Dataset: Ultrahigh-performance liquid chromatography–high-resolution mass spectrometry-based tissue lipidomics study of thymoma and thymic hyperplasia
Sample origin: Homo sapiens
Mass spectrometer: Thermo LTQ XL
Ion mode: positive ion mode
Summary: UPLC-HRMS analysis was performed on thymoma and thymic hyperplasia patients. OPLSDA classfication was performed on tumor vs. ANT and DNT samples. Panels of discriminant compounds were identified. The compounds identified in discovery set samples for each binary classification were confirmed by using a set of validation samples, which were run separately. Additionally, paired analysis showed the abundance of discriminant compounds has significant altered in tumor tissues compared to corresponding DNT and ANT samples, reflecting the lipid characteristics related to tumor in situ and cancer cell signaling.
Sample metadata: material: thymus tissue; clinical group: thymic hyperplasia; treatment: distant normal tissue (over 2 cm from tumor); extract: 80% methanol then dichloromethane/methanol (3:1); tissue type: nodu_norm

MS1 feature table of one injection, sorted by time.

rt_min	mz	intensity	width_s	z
15.94	912.763	3.7e3	11	-
15.94	305.303	3.6e3	17	-
15.96	102.534	2.3e4	7	-
15.96	944.768	1.7e4	10	1
15.96	995.330	1.4e4	12	1
15.96	889.667	1.4e4	14	-
15.96	778.691	1.2e4	23	1
15.96	102.645	8.6e3	6	-
15.96	384.369	7.3e3	46	-
15.96	434.323	6.5e3	47	-
15.96	444.423	5.1e3	7	-
15.96	973.802	5.0e3	15	-
15.96	936.795	4.8e3	9	1
15.96	998.326	3.8e3	13	-
15.96	146.117	3.6e3	9	-
15.96	875.700	3.3e3	9	-
15.96	212.149	3.0e3	36	-
15.96	119.089	2.8e3	26	-
15.97	938.779	3.2e3	13	-
15.97	936.773	2.9e3	10	-
15.99	1128.314	5.1e3	10	-
15.99	286.927	3.5e3	26	-
15.99	386.360	2.8e3	8	-
15.99	117.146	2.8e3	15	-
15.99	158.964	2.7e3	6	-
16.00	994.328	1.7e4	13	-
16.00	898.774	1.0e4	13	1
16.00	890.670	8.1e3	15	-
16.00	895.733	7.7e3	8	-
16.00	429.435	7.5e3	18	-
16.00	997.327	6.9e3	14	-
16.00	922.840	6.3e3	17	-
16.00	894.826	5.8e3	14	-
16.00	1130.314	5.5e3	11	1
16.00	726.659	5.2e3	10	-
16.00	194.118	4.2e3	20	-
16.00	950.816	3.3e3	9	-
16.00	869.715	3.1e3	7	-
16.00	230.124	2.8e3	16	-
16.02	802.763	9.2e3	9	1
